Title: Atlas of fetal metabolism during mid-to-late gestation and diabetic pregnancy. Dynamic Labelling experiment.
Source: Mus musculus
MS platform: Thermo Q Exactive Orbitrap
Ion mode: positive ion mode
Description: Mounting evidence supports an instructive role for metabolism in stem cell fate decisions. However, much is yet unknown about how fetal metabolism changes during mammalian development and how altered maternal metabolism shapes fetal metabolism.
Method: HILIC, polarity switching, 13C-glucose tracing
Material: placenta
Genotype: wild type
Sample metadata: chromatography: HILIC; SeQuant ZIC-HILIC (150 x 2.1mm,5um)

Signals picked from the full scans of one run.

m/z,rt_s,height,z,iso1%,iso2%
117.0660,397,1.3e4,-,-,-
98.0968,397,1.3e4,-,-,-
187.1264,397,1.1e4,-,-,-
220.1325,397,1.0e4,-,-,-
382.1208,397,8.3e3,-,-,-
286.1391,400,5.8e4,-,-,-
322.1060,400,5.0e4,-,-,-
144.9820,400,4.8e4,-,-,-
124.0870,400,4.0e4,-,-,-
226.0377,400,3.0e4,-,-,-
146.9802,400,2.5e4,-,-,-
193.0816,400,2.2e4,-,-,-
112.1091,400,2.0e4,-,-,-
116.1436,400,1.8e4,-,-,-
290.0630,400,1.7e4,-,-,-
113.1093,400,1.6e4,-,-,-
349.1170,400,1.5e4,-,-,-
279.0472,400,1.4e4,-,-,-
122.0965,400,1.2e4,-,-,-
159.1128,400,1.2e4,-,-,-
239.1489,400,1.0e4,-,-,-
156.0655,400,1.0e4,-,-,-
231.1338,400,9.9e3,-,-,-
143.0395,400,9.1e3,-,-,-
327.0070,400,8.3e3,-,-,-
212.0864,403,1.0e5,-,-,-
132.0766,403,1.0e5,-,-,-
110.0715,403,9.5e4,-,-,-
212.1051,403,8.1e4,-,-,-
164.0292,403,6.9e4,-,-,-
384.1490,403,6.1e4,1,28,-
216.0861,403,5.6e4,-,-,-
315.0791,403,5.5e4,-,-,-
223.0807,403,5.0e4,-,-,-
264.1071,403,4.7e4,-,-,-
597.1168,403,3.6e4,-,-,-
205.1183,403,3.3e4,-,-,-
212.1085,403,3.2e4,-,-,-
198.0426,403,2.4e4,-,-,-
128.0706,403,2.4e4,-,-,-
351.1574,403,2.3e4,-,-,-
423.1815,403,2.3e4,-,-,-
158.1175,403,2.1e4,-,-,-
574.0932,403,2.0e4,-,-,-
187.0600,403,2.0e4,-,-,-
330.0578,403,1.9e4,-,-,-
320.0733,403,1.8e4,-,-,-
246.0968,403,1.6e4,-,-,-
126.0914,403,1.5e4,-,-,-
80.0500,403,1.4e4,-,-,-
107.0706,403,1.4e4,-,-,-
150.0266,403,1.3e4,-,-,-
240.1076,403,9.6e3,-,-,-
137.0960,403,8.8e3,-,-,-
429.1705,406,1.0e5,-,-,-
256.0809,406,8.2e4,-,-,-
354.0761,406,7.1e4,-,-,-
121.0285,406,6.1e4,-,-,-
663.1818,406,5.7e4,-,-,-
174.0760,406,5.6e4,-,-,-
215.0941,406,5.1e4,-,-,-
197.0442,406,4.9e4,-,-,-
187.1075,406,4.7e4,-,-,-
121.0628,406,4.3e4,-,-,-
212.0812,406,4.2e4,-,-,-
167.0337,406,4.1e4,-,-,-
173.0919,406,3.4e4,-,-,-
232.0808,406,3.3e4,-,-,-
146.0810,406,3.2e4,-,-,-
168.0687,406,3.0e4,-,-,-
215.0548,406,3.0e4,-,-,-
194.0656,406,2.5e4,-,-,-
436.0676,406,2.5e4,-,-,-
151.0389,406,2.5e4,-,-,-
214.0708,406,2.0e4,-,-,-
125.0710,406,2.0e4,-,-,-
174.1122,406,1.8e4,-,-,-
179.0337,406,1.8e4,-,-,-
123.0441,406,1.6e4,-,-,-
74.0970,406,1.1e4,-,-,-
176.0551,406,8.2e3,-,-,-
219.0473,410,9.6e4,-,-,-
401.2135,410,5.3e4,-,-,-
120.0709,410,4.9e4,-,-,-
176.0916,410,4.0e4,-,-,-
97.0287,410,3.0e4,-,-,-
170.0962,410,2.9e4,-,-,-
112.1164,410,2.3e4,-,-,-
272.1244,410,2.0e4,-,-,-
196.0602,410,1.9e4,-,-,-
186.2215,410,1.9e4,-,-,-
279.1586,410,1.7e4,-,-,-
204.0438,410,1.4e4,-,-,-
157.0736,413,9.5e4,-,-,-
355.0672,413,8.6e4,-,-,-
174.0871,413,8.0e4,-,-,-
252.1440,413,7.4e4,-,-,-
247.1393,413,6.6e4,-,-,-
112.0872,413,5.8e4,-,-,-
83.0609,413,3.4e4,-,-,-
307.0254,413,3.3e4,-,-,-
219.1339,413,3.0e4,-,-,-
302.0701,413,3.0e4,-,-,-
294.1176,413,2.9e4,-,-,-
161.0919,413,2.9e4,-,-,-
469.1967,416,1.0e5,-,-,-
95.0607,416,9.4e4,-,-,-
202.1799,416,3.7e4,-,-,-
114.0550,419,9.2e4,-,-,-
106.0865,419,8.6e4,-,-,-
258.0650,419,7.6e4,-,-,-
231.1446,419,5.7e4,-,-,-
102.1280,419,4.9e4,-,-,-
158.1538,419,3.8e4,-,-,-
72.0554,422,4.1e4,-,-,-
87.0791,425,9.9e4,-,-,-
71.0728,425,8.2e4,-,-,-
261.6037,425,7.5e4,-,-,-
71.0716,425,5.5e4,-,-,-
166.0617,425,4.2e4,-,-,-
344.0725,425,4.0e4,-,-,-
628.0754,428,8.1e4,-,-,-
98.9817,428,6.9e4,-,-,-
231.0933,428,5.4e4,-,-,-
240.0990,428,5.4e4,-,-,-
98.9847,428,5.0e4,-,-,-
523.1969,428,3.9e4,-,-,-
112.1099,431,7.8e4,-,-,-
83.0608,431,6.0e4,-,-,-
272.0790,435,8.1e4,-,-,-
81.0175,435,3.9e4,-,-,-
91.0543,435,3.0e4,-,-,-
291.1367,438,4.8e4,-,-,-
330.0938,441,7.7e4,-,-,-
90.0918,441,6.4e4,-,-,-
130.0564,444,6.3e4,-,-,-
147.0840,444,5.7e4,-,-,-
268.1020,444,5.1e4,-,-,-
378.1149,444,5.1e4,-,-,-
169.9856,444,3.8e4,-,-,-
97.0277,444,2.9e4,-,-,-
147.0569,444,2.4e4,-,-,-
85.0287,444,2.4e4,-,-,-
130.0338,444,2.1e4,-,-,-
180.0865,444,1.6e4,-,-,-
169.0581,448,1.1e5,-,-,-
170.0574,448,9.1e4,-,-,-
73.7899,448,8.6e4,-,-,-
524.0568,448,6.6e4,-,-,-
428.0357,448,6.5e4,-,-,-
358.1632,448,5.2e4,-,-,-
151.0475,448,4.1e4,-,-,-
177.1231,448,4.0e4,-,-,-
811.1105,448,3.8e4,-,-,-
152.0469,448,3.7e4,-,-,-
128.0817,448,2.6e4,-,-,-
152.0315,448,2.1e4,-,-,-
73.9013,448,1.6e4,-,-,-
137.1323,448,1.1e4,-,-,-
80.0251,448,1.0e4,-,-,-
130.0539,451,1.1e5,-,-,-
130.0455,451,1.0e5,-,-,-
278.1241,451,9.9e4,1,11,-
131.0470,451,9.8e4,-,-,-
310.1318,451,4.2e4,-,-,-
112.0395,451,3.8e4,-,-,-
147.0867,451,3.2e4,-,-,-
225.1229,451,3.0e4,-,-,-
291.1182,451,2.6e4,-,-,-
161.0918,451,2.3e4,-,-,-
130.0657,451,2.1e4,-,-,-
941.2839,451,1.6e4,-,-,-
282.2783,451,1.4e4,-,-,-
84.0812,451,1.3e4,-,-,-
136.0556,451,1.1e4,-,-,-
575.1408,454,8.9e4,-,-,-
673.1897,454,8.4e4,1,19,-
951.1820,454,7.0e4,-,-,-
252.0531,454,6.8e4,-,-,-
102.1280,454,6.0e4,-,-,-
635.1578,454,5.6e4,-,-,-
458.1607,454,4.9e4,-,-,-
127.0866,454,4.4e4,-,-,-
197.0441,454,3.5e4,-,-,-
121.0284,454,3.4e4,-,-,-
941.0841,454,3.2e4,-,-,-
206.0478,454,3.0e4,-,-,-
167.0336,454,2.8e4,-,-,-
941.1858,454,2.4e4,-,-,-
232.0816,454,2.2e4,-,-,-
163.0611,454,1.9e4,-,-,-
117.0660,454,1.5e4,-,-,-
163.1325,454,1.4e4,-,-,-
158.1172,454,1.2e4,-,-,-
364.0629,457,9.1e4,-,-,-
246.1807,457,5.3e4,-,-,-
155.0426,457,4.8e4,-,-,-
332.0378,457,3.4e4,-,-,-
597.1227,457,3.3e4,-,-,-
178.1225,457,3.2e4,-,-,-
293.0973,457,3.2e4,-,-,-
215.0545,457,2.8e4,-,-,-
126.0915,457,2.3e4,-,-,-
344.0650,457,2.2e4,-,-,-
387.1519,457,2.1e4,-,-,-
326.0300,457,2.0e4,-,-,-
559.1766,457,1.8e4,-,-,-
361.1710,457,1.4e4,-,-,-
154.0495,457,1.4e4,-,-,-
110.0603,457,1.2e4,-,-,-
157.0970,457,1.0e4,-,-,-
81.0703,457,7.6e3,-,-,-
190.0706,460,9.4e4,-,-,-
370.0513,460,7.4e4,-,-,-
172.0601,460,4.3e4,-,-,-
323.1441,460,4.3e4,-,-,-
637.1332,460,4.2e4,-,-,-
238.0916,460,3.5e4,-,-,-
220.0812,460,3.4e4,-,-,-
261.1548,460,3.0e4,-,-,-
212.0808,460,2.9e4,-,-,-
161.1282,460,2.3e4,-,-,-
219.1336,460,2.2e4,-,-,-
260.0735,460,1.9e4,-,-,-
315.1577,460,1.7e4,-,-,-
131.0815,460,1.4e4,-,-,-
173.1172,460,1.3e4,-,-,-
154.0858,460,1.2e4,-,-,-
315.0789,463,1.1e5,1,14,-
212.0842,463,9.1e4,-,-,-
686.0962,463,8.7e4,1,23,-
142.0861,463,7.0e4,-,-,-
272.1710,463,4.2e4,-,-,-
244.1651,463,3.4e4,-,-,-
276.1182,463,2.9e4,-,-,-
673.3503,463,2.5e4,-,-,-
358.1057,463,2.4e4,-,-,-
288.1048,463,1.8e4,-,-,-
345.1259,463,1.8e4,-,-,-
288.1189,463,1.8e4,-,-,-
100.0760,467,1.0e5,-,-,-
204.1339,467,8.8e4,-,-,-
266.1227,467,6.2e4,-,-,-
471.1026,467,6.2e4,-,-,-
192.0240,467,6.0e4,-,-,-
190.0253,467,6.0e4,-,-,-
85.0288,467,5.9e4,-,-,-
213.0939,467,5.9e4,-,-,-
427.1497,467,5.0e4,-,-,-
245.1126,467,3.9e4,-,-,-
361.1820,467,3.7e4,-,-,-
175.0710,467,3.6e4,-,-,-
254.0185,467,3.4e4,-,-,-
295.1127,467,3.4e4,-,-,-
563.1435,467,3.2e4,-,-,-
260.0265,467,3.2e4,-,-,-
448.1203,467,3.2e4,-,-,-
226.0371,467,2.9e4,-,-,-
98.9825,467,2.9e4,-,-,-
460.1925,467,2.8e4,-,-,-
87.0795,467,2.5e4,-,-,-
252.1071,467,2.2e4,-,-,-
370.0709,467,2.2e4,-,-,-
338.1814,467,1.8e4,-,-,-
235.0801,467,1.6e4,-,-,-
320.0358,467,1.6e4,-,-,-
157.0735,467,1.2e4,-,-,-
568.1831,470,1.0e5,1,25,-
212.1056,470,6.8e4,-,-,-
227.1134,470,4.9e4,-,-,-
363.1355,470,4.9e4,-,-,-
134.0445,470,4.6e4,-,-,-
135.0222,470,4.1e4,-,-,-
196.0601,470,3.0e4,-,-,-
203.1133,470,2.8e4,-,-,-
198.0887,470,2.5e4,-,-,-
541.1623,470,2.3e4,-,-,-
249.1440,470,2.3e4,-,-,-
86.0717,470,2.0e4,-,-,-
503.1293,473,6.1e4,-,-,-
265.1385,473,4.7e4,-,-,-
150.0757,473,4.2e4,-,-,-
546.2010,473,3.7e4,-,-,-
202.0707,473,3.3e4,-,-,-
306.1286,473,3.2e4,-,-,-
175.1076,473,3.2e4,-,-,-
525.1112,473,3.0e4,-,-,-
490.1750,473,2.5e4,-,-,-
86.0967,476,8.0e4,-,-,-
119.0582,476,7.5e4,-,-,-
189.0973,476,4.7e4,-,-,-
356.0312,476,4.3e4,-,-,-
114.0550,476,4.0e4,-,-,-
100.0508,476,2.8e4,-,-,-
515.1038,476,2.4e4,-,-,-
73.0402,476,2.4e4,-,-,-
72.0562,476,1.8e4,-,-,-
139.1115,476,1.3e4,-,-,-
301.1264,479,9.4e4,-,-,-
184.0488,479,9.0e4,-,-,-
184.0573,479,8.1e4,-,-,-
184.0549,479,6.9e4,-,-,-
168.0686,479,3.6e4,-,-,-
80.9731,479,3.3e4,-,-,-
184.2735,479,3.0e4,-,-,-
397.1554,479,2.5e4,-,-,-
135.1015,479,2.1e4,-,-,-
331.1103,479,1.8e4,-,-,-
112.0759,479,1.4e4,-,-,-
263.0538,482,1.0e5,-,-,-
86.0970,482,8.8e4,-,-,-
246.1557,482,8.3e4,-,-,-
164.0913,482,6.8e4,-,-,-
95.0859,482,6.7e4,-,-,-
203.0476,482,6.2e4,-,-,-
187.0804,482,5.8e4,-,-,-
198.0366,482,4.3e4,-,-,-
425.0431,482,4.3e4,-,-,-
384.1137,482,4.2e4,-,-,-
98.0603,482,4.1e4,-,-,-
102.0575,482,2.7e4,-,-,-
71.0725,482,2.2e4,-,-,-
141.0657,482,1.9e4,-,-,-
355.0727,482,1.8e4,-,-,-
306.0921,482,1.7e4,-,-,-
576.1911,482,1.3e4,-,-,-
198.0841,485,9.1e4,-,-,-
115.0867,485,6.7e4,-,-,-
548.1699,485,6.2e4,-,-,-
276.1655,485,5.8e4,-,-,-
345.1046,485,4.6e4,-,-,-
541.1860,485,3.6e4,-,-,-
246.0790,485,3.4e4,-,-,-
130.0974,485,3.2e4,-,-,-
133.0970,485,3.0e4,-,-,-
381.0780,485,2.9e4,-,-,-
342.1388,485,2.3e4,-,-,-
71.0699,485,1.5e4,-,-,-
184.0865,488,9.5e4,-,-,-
113.0000,488,8.1e4,-,-,-
146.9816,488,8.0e4,-,-,-
88.1125,488,6.7e4,-,-,-
480.0991,488,6.6e4,-,-,-
145.0494,488,4.5e4,-,-,-
366.0236,488,2.5e4,-,-,-
417.1417,488,2.5e4,-,-,-
204.1223,491,1.0e5,-,-,-
325.1120,491,9.5e4,-,-,-
284.0316,491,8.1e4,-,-,-
298.0961,491,7.7e4,-,-,-
518.1286,491,7.4e4,-,-,-
170.0960,491,4.5e4,-,-,-
144.1017,491,4.0e4,-,-,-
166.0627,491,3.6e4,-,-,-
351.2113,491,2.9e4,-,-,-
163.0600,491,2.6e4,-,-,-
248.1598,491,2.5e4,-,-,-
161.0917,491,2.3e4,-,-,-
504.1784,491,2.3e4,-,-,-
107.0858,491,1.7e4,-,-,-
88.0761,495,9.4e4,-,-,-
264.0468,495,9.2e4,-,-,-
194.0280,495,7.8e4,-,-,-
476.1600,495,6.4e4,-,-,-
264.0542,495,4.9e4,-,-,-
374.0949,495,3.9e4,-,-,-
157.0606,495,3.4e4,-,-,-
361.0733,495,3.2e4,-,-,-
482.1957,495,2.7e4,-,-,-
473.1367,495,2.6e4,-,-,-
457.1667,495,2.2e4,-,-,-
71.0728,495,1.6e4,-,-,-
113.1092,495,1.5e4,-,-,-
161.0958,495,1.5e4,-,-,-
378.0684,498,8.8e4,-,-,-
263.0490,498,8.7e4,-,-,-
212.0835,498,6.7e4,-,-,-
238.0914,498,6.1e4,-,-,-
214.0139,498,5.1e4,-,-,-
260.0734,498,4.7e4,-,-,-
178.0082,498,4.3e4,-,-,-
271.1028,498,4.1e4,-,-,-
186.1231,498,3.6e4,-,-,-
270.1000,498,3.3e4,-,-,-
216.9841,498,3.0e4,-,-,-
112.1088,498,1.4e4,-,-,-
297.0340,501,5.5e4,-,-,-
298.1005,501,4.3e4,-,-,-
148.0714,501,3.8e4,-,-,-
298.0522,501,3.3e4,-,-,-
428.1764,501,2.8e4,-,-,-
324.0450,501,2.1e4,-,-,-
302.0628,501,1.8e4,-,-,-
142.0498,501,1.3e4,-,-,-
391.2832,501,1.2e4,-,-,-
175.0824,504,7.7e4,-,-,-
310.1125,504,7.3e4,-,-,-
347.0243,504,5.4e4,-,-,-
292.1019,504,4.2e4,-,-,-
284.0524,504,3.8e4,-,-,-
